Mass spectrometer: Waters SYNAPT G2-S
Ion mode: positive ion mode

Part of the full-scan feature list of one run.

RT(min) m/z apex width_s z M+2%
6.71 318.164 4.0e2 20 - -
6.72 407.183 2.1e3 9 1 -
6.72 270.118 1.1e3 8 - -
6.72 326.114 7.2e2 16 - -
6.72 191.103 5.4e2 22 - -
6.72 348.068 4.7e2 14 - -
6.72 357.167 4.4e2 10 - -
6.72 199.145 3.9e2 7 - -
6.75 247.128 1.2e3 7 - -
6.75 201.124 9.2e2 11 - -
6.75 175.082 8.8e2 16 - -
6.75 128.071 8.5e2 18 - -
6.75 133.061 5.9e2 12 - -
6.75 162.076 5.6e2 17 - -
6.75 175.144 4.5e2 18 - -
6.77 326.171 1.1e3 9 - -
6.77 302.084 1.1e3 7 - -
6.77 289.091 7.5e2 15 - -
6.77 227.091 7.2e2 7 - -
6.77 262.103 6.4e2 9 - -
6.77 610.317 5.6e2 29 1 -
6.77 307.095 5.1e2 7 - -
6.77 225.125 4.9e2 6 - -
6.77 167.070 4.8e2 9 - -
6.79 126.055 1.5e3 21 - -
6.79 293.079 1.3e3 6 - -
6.79 210.076 9.9e2 10 - -
6.80 127.039 1.9e3 21 - -
6.80 360.149 1.5e3 17 - -
6.80 393.167 1.5e3 7 - -
6.80 296.160 1.4e3 8 1 -
6.80 280.092 1.0e3 22 - -
6.80 118.086 9.3e2 19 - -
6.80 254.068 8.1e2 5 - -
6.80 236.058 5.6e2 4 - -
6.80 109.028 5.4e2 21 - -
6.80 153.065 5.0e2 13 - -
6.80 212.092 4.8e2 7 - -
6.80 232.118 4.3e2 13 - -
6.80 235.054 4.0e2 13 - -
6.80 346.124 3.9e2 11 - -
6.82 311.159 2.0e3 10 1 -
6.82 109.076 1.0e3 12 - -
6.82 126.103 8.3e2 15 - -
6.82 302.157 6.3e2 8 - -
6.82 244.118 4.0e2 12 - -
6.84 233.150 1.9e3 7 1 -
6.84 184.073 1.9e3 7 - -
6.84 317.160 1.8e3 11 - -
6.84 342.139 1.5e3 18 - -
6.84 324.128 8.4e2 20 - -
6.84 442.096 7.5e2 5 - -
6.84 279.133 4.4e2 8 - -
6.84 125.000 4.3e2 8 - -
6.86 524.237 9.7e2 7 - -
6.86 110.072 5.4e2 20 - -
6.86 232.081 5.1e2 8 - -
6.86 267.515 4.6e2 12 - -
6.87 267.663 7.5e2 12 - -
6.87 305.089 6.8e2 8 - -
6.87 289.090 5.7e2 5 - -
6.87 131.090 5.2e2 13 - -
6.87 812.447 5.2e2 10 1 -
6.87 426.196 4.4e2 18 - -
6.87 298.022 4.2e2 11 - -
6.87 214.071 3.9e2 6 - -
6.89 292.102 1.1e3 10 - -
6.89 180.102 7.2e2 22 - -
6.89 121.029 4.9e2 9 - -
6.89 179.071 4.8e2 9 - -
6.89 190.017 4.7e2 7 - -
6.89 289.117 4.3e2 8 - -
6.89 267.586 4.1e2 7 - -
6.89 267.472 3.9e2 11 - -
6.91 533.258 1.2e3 6 - -
6.91 267.693 7.5e2 6 - -
6.91 267.644 7.2e2 8 - -
6.91 185.055 5.5e2 7 - -
6.91 147.113 5.5e2 6 - -
6.91 267.769 5.4e2 7 - -
6.91 408.149 5.1e2 5 - -
6.91 197.081 5.0e2 9 - -
6.91 208.027 4.8e2 7 - -
6.91 133.062 4.2e2 16 - -
6.92 173.100 9.4e2 7 - -
6.92 267.630 8.1e2 13 - -
6.92 267.567 6.8e2 6 - -
6.92 812.436 6.7e2 14 1 -
6.92 297.110 6.6e2 6 - -
6.92 267.714 6.3e2 7 - -
6.92 267.504 4.7e2 6 - -
6.92 267.734 4.5e2 6 - -
6.92 127.095 4.4e2 18 - -
6.92 255.100 4.2e2 9 - -
6.94 168.065 2.1e3 5 - -
6.96 330.190 1.8e3 5 - -
6.96 239.139 8.3e2 5 - -
6.96 314.159 5.3e2 17 - -
6.98 262.102 1.1e3 11 - -
6.98 810.425 1.1e3 7 - -
6.98 275.159 6.2e2 9 - -
6.98 357.164 5.7e2 6 - -
6.98 267.625 5.6e2 7 - -
6.98 177.102 5.1e2 16 - -
6.99 393.168 1.9e3 6 - -
6.99 357.212 1.0e3 7 1 -
6.99 276.121 8.5e2 8 - -
6.99 336.165 6.0e2 5 - -
6.99 272.043 5.8e2 6 - -
6.99 276.145 4.9e2 8 - -
7.02 156.102 1.3e3 9 - -
7.02 644.236 8.1e2 9 1 -
7.02 377.145 6.7e2 9 - -
7.02 438.194 4.6e2 27 - -
7.02 723.194 4.5e2 22 - -
7.02 138.023 4.5e2 7 - -
7.02 340.159 4.5e2 8 - -
7.02 286.150 4.4e2 5 - -
7.02 230.119 4.3e2 14 - -
7.02 314.123 4.3e2 7 - -
7.04 343.123 1.2e3 11 1 -
7.04 442.097 7.9e2 6 - -
7.04 685.236 5.6e2 10 1 -
7.04 267.438 5.5e2 10 - -
7.04 267.549 5.4e2 6 - -
7.04 164.107 5.2e2 18 - -
7.04 267.110 5.2e2 19 - -
7.04 303.166 4.3e2 9 - -
7.06 707.218 1.6e3 12 1 -
7.06 685.241 6.8e2 12 1 -
7.07 267.708 7.8e2 13 - -
7.07 160.076 6.8e2 14 - -
7.07 267.699 6.6e2 12 - -
7.07 298.112 5.1e2 11 - -
7.07 289.115 5.1e2 22 - -
7.07 267.496 4.4e2 8 - -
7.07 267.278 4.3e2 18 - -
7.09 533.259 1.9e3 5 1 -
7.09 208.027 6.9e2 7 - -
7.09 267.729 6.8e2 10 - -
7.09 190.017 5.5e2 5 - -
7.09 267.421 5.4e2 10 - -
7.09 174.076 5.3e2 3 - -
7.11 154.086 1.4e3 9 - -
7.11 179.118 1.4e3 6 - -
7.11 280.102 1.0e3 8 - -
7.11 267.616 9.2e2 10 - -
7.11 267.640 8.5e2 8 - -
7.11 267.582 8.3e2 5 - -
7.11 267.724 8.2e2 18 - -
7.11 128.107 6.8e2 7 - -
7.11 262.090 5.3e2 11 - -
7.11 110.097 5.0e2 8 - -
7.11 267.605 4.6e2 8 - -
7.12 812.438 1.7e3 6 1 -
7.12 267.672 1.4e3 6 - -
7.12 626.310 9.0e2 8 1 -
7.12 336.106 7.4e2 15 1 -
7.12 267.651 7.3e2 8 - -
7.12 168.028 5.8e2 13 - -
7.12 185.056 5.7e2 6 - -
7.12 267.432 5.6e2 7 - -
7.12 267.595 5.6e2 18 - -
7.12 267.735 5.0e2 8 - -
7.12 235.057 4.7e2 4 - -
7.16 327.154 1.0e3 15 - -
7.18 256.117 8.6e2 5 - -
7.18 304.150 7.5e2 23 - -
7.18 358.185 4.5e2 12 - -
7.18 758.216 4.1e2 28 - -
7.19 276.119 8.7e2 7 - -
7.19 336.164 7.3e2 7 - -
7.19 596.301 6.8e2 10 - -
7.19 264.120 5.3e2 5 - -
7.19 340.185 5.1e2 5 - -
7.19 166.097 3.9e2 7 - -
7.21 357.164 1.6e3 5 1 -
7.21 275.160 1.5e3 5 1 -
7.21 229.131 1.5e3 9 - -
7.21 340.062 1.2e3 6 - -
7.21 306.154 7.9e2 5 - -
7.21 215.139 6.5e2 6 - -
7.21 232.118 5.6e2 8 - -
7.21 326.169 4.6e2 10 - -
7.21 362.146 4.2e2 4 - -
7.21 288.142 4.0e2 7 - -
7.23 296.160 1.8e3 10 1 -
7.23 268.117 9.9e2 3 - -
7.23 295.127 6.2e2 8 - -
7.23 204.086 5.5e2 17 - -
7.23 471.210 5.1e2 5 - -
7.23 341.132 5.0e2 8 - -
7.23 474.161 4.4e2 20 - -
7.24 360.200 1.6e3 11 1 -
7.24 313.052 1.1e3 9 - -
7.24 283.128 8.2e2 18 1 -
7.24 174.040 7.9e2 7 - -
7.24 314.159 6.7e2 10 - -
7.24 456.151 5.4e2 17 - -
7.24 380.154 5.4e2 10 - -
7.24 383.202 5.2e2 11 - -
7.24 260.123 5.1e2 13 - -
7.24 240.086 4.3e2 9 - -
7.26 204.122 6.4e2 7 - -
7.26 216.086 6.0e2 12 - -
7.26 659.112 4.9e2 5 - -
7.26 257.112 4.2e2 13 - -
7.29 271.128 1.4e3 7 - -
7.29 262.103 1.3e3 9 1 19
7.29 184.096 1.0e3 8 - -
7.29 317.174 7.3e2 17 - -
7.29 194.102 5.8e2 28 - -
7.29 585.286 5.3e2 12 - -
7.29 238.068 5.2e2 8 - -
7.29 461.106 4.2e2 6 - -
7.31 314.167 6.1e2 7 - -
7.31 213.122 5.8e2 16 - -
7.31 294.099 5.1e2 8 - -
7.31 322.149 4.4e2 11 - -
7.32 362.216 1.6e3 7 1 -
7.32 422.193 1.3e3 7 1 -
7.32 168.066 1.2e3 6 - -
7.32 301.138 1.1e3 7 - -
7.32 299.122 5.5e2 13 - -
7.32 224.091 4.2e2 13 - -
7.32 252.107 4.1e2 14 - -
7.34 101.060 1.4e3 6 - -
7.34 213.124 7.1e2 13 - -
7.34 259.140 6.4e2 8 - -
7.34 227.091 6.2e2 11 - -
7.34 244.129 5.9e2 7 - -
7.34 272.113 5.0e2 7 - -
7.34 255.103 4.4e2 15 - -
7.34 379.148 3.9e2 19 - -
7.36 211.057 1.5e3 4 - -
7.36 212.091 6.1e2 47 - -
7.36 386.162 5.2e2 10 - -
7.36 379.153 4.5e2 6 - -
7.36 384.186 4.5e2 19 - -
7.36 246.107 4.1e2 8 - -
7.38 190.107 2.0e3 7 - -
7.38 261.108 1.3e3 7 - -
7.38 420.030 7.5e2 7 - -
7.38 241.128 6.9e2 11 - -
7.38 269.148 6.6e2 11 - -
7.38 178.050 6.4e2 7 - -
7.38 368.153 6.4e2 13 - -
7.38 424.180 5.1e2 22 - -
7.39 486.195 2.0e3 7 1 -
7.39 340.062 1.7e3 5 - -
7.39 404.057 1.0e3 5 - -
7.39 188.034 6.8e2 7 - -
7.39 275.123 5.7e2 14 - -
7.39 160.040 5.1e2 15 - -
7.39 222.096 4.3e2 18 - -
7.39 258.144 4.2e2 10 - -
7.39 428.175 4.1e2 23 - -
7.41 305.076 1.6e3 6 1 -
7.41 291.153 1.5e3 13 1 -
7.41 362.148 5.9e2 7 - -
7.41 303.166 5.7e2 17 - -
7.41 158.081 5.4e2 12 - -
7.41 425.240 4.6e2 6 - -
7.41 260.111 4.3e2 18 - -
7.43 291.156 1.9e3 8 - -
7.43 366.063 1.9e3 6 1 46
7.43 162.022 1.4e3 6 - -
7.43 334.336 7.3e2 53 - -
7.43 243.133 7.1e2 8 - -
7.43 659.109 7.0e2 4 - -
7.43 346.159 5.5e2 7 - -
7.43 164.037 4.3e2 19 - -
7.43 257.114 4.2e2 8 - -
7.43 357.178 4.0e2 18 - -
7.44 361.086 2.0e3 6 1 -
7.44 356.181 1.7e3 7 - -
7.44 170.081 1.4e3 18 - -
7.44 198.075 9.3e2 19 - -
7.44 297.106 9.2e2 4 - -
7.44 306.156 8.2e2 9 - -
7.44 317.096 7.2e2 6 - -
7.44 290.134 6.4e2 8 - -
7.44 370.059 5.7e2 10 - -
7.44 449.104 5.2e2 17 - -
7.44 237.036 4.6e2 6 - -
7.44 241.118 4.4e2 18 - -
7.44 251.102 4.2e2 18 - -
7.44 517.093 4.0e2 8 - -
7.44 253.117 4.0e2 19 - -
7.46 238.069 1.3e3 5 - -
7.46 255.063 1.2e3 6 - -
7.46 204.122 1.2e3 5 - -
7.46 211.070 8.9e2 28 - -
7.46 446.185 6.4e2 16 - -
7.46 207.064 5.6e2 14 - -
7.46 233.113 5.3e2 10 - -
7.46 227.107 4.5e2 10 - -
7.46 180.065 4.3e2 4 - -
7.46 187.106 3.9e2 22 - -
7.48 271.128 1.4e3 6 - -
7.48 496.164 1.4e3 6 1 -
7.48 184.096 1.3e3 5 - -
7.48 327.094 9.8e2 6 - -
7.48 317.170 5.1e2 9 - -
7.48 152.107 3.9e2 11 - -
7.50 212.052 1.9e3 7 - -
7.50 230.102 1.7e3 19 - -
7.50 260.148 9.0e2 4 - -
7.50 145.049 7.3e2 10 - -
7.50 431.249 7.0e2 8 - -
7.50 268.079 6.4e2 8 - -
7.50 409.072 4.7e2 5 - -
7.50 393.096 4.4e2 5 - -
7.50 333.162 4.1e2 8 - -
7.51 413.237 1.5e3 8 - -
7.51 204.031 1.2e3 7 - -
7.51 304.138 1.0e3 7 - -
7.51 603.096 6.2e2 5 - -
7.51 285.143 5.8e2 9 - -
7.51 242.015 5.6e2 9 - -
7.51 472.105 4.4e2 5 - -
7.51 177.039 4.2e2 6 - -
7.53 422.193 1.7e3 6 - -
7.53 144.066 9.1e2 7 - -
7.53 226.068 5.4e2 15 - -
7.53 231.122 4.9e2 12 - -
7.53 231.084 4.3e2 10 - -
7.53 272.075 4.3e2 9 - -
7.53 308.096 4.2e2 7 - -
7.56 437.237 1.7e3 9 - -
7.56 129.055 6.3e2 7 - -
7.56 384.082 6.0e2 13 - -
7.56 360.127 5.3e2 5 - -
7.56 360.211 4.2e2 8 - -
7.58 305.075 2.0e3 6 - -
7.58 213.075 1.0e3 9 - -
7.58 265.083 5.1e2 8 - -
7.58 346.184 4.9e2 9 - -
7.58 255.101 4.3e2 7 - -
7.59 440.211 1.1e3 10 - -
7.59 234.097 7.9e2 30 - -
7.59 347.156 7.6e2 6 - -
7.59 315.154 6.8e2 9 - -
7.59 290.132 4.5e2 13 - -
7.59 793.432 4.4e2 8 1 -
7.61 176.091 2.1e3 5 - -
7.61 212.102 1.5e3 5 - -
7.61 256.093 1.1e3 5 - -
7.61 568.268 1.1e3 20 - -
7.61 171.076 7.9e2 26 - -
7.61 312.155 7.4e2 13 - -
7.61 177.123 6.0e2 11 - -
7.61 301.149 5.2e2 15 - -
7.61 305.135 5.1e2 18 - -
7.61 140.070 4.9e2 11 - -
7.61 306.092 4.3e2 8 - -
7.61 514.532 4.3e2 29 - -
7.63 231.067 1.4e3 6 - -
7.63 511.248 1.2e3 17 - -
7.63 155.081 1.2e3 21 - -
7.63 116.071 1.2e3 35 - -
7.63 168.102 1.1e3 8 - -
7.63 333.166 9.4e2 17 - -
7.63 300.154 9.2e2 8 - -
7.63 151.075 9.1e2 17 - -
7.63 288.081 7.8e2 9 - -
7.63 338.143 6.8e2 11 - -
7.63 153.054 5.7e2 9 - -
7.63 135.044 5.3e2 4 - -
7.63 107.049 4.7e2 17 - -
7.64 255.063 1.9e3 6 - -
7.64 248.092 1.2e3 7 - -
7.64 227.102 1.1e3 13 - -
7.64 344.133 1.0e3 10 - -
7.64 259.092 9.9e2 26 1 -
7.64 238.037 7.3e2 7 - -
7.64 258.096 7.3e2 6 - -
7.64 377.165 6.4e2 6 - -
7.64 793.441 6.0e2 11 2 -
7.64 425.237 5.7e2 5 - -
7.64 312.104 5.2e2 7 - -
7.64 171.065 4.6e2 6 - -
7.64 543.132 4.3e2 8 - -
7.66 472.106 6.6e2 5 - -
7.66 192.031 4.5e2 17 - -
7.68 212.052 2.1e3 6 - -
7.68 256.117 5.4e2 62 - -
7.68 255.083 5.3e2 13 - -
7.68 102.055 4.8e2 9 - -
7.68 234.134 3.9e2 9 - -
7.70 274.058 1.5e3 5 - -
7.70 340.008 1.2e3 7 1 -
7.70 324.034 1.1e3 5 - -
7.70 217.069 9.0e2 7 - -
7.70 124.039 6.1e2 5 - -
7.70 168.031 4.0e2 10 - -
7.71 204.032 1.8e3 5 - -
7.71 142.050 1.4e3 7 - -
7.71 603.095 1.1e3 4 - -
7.71 270.099 8.7e2 16 - -
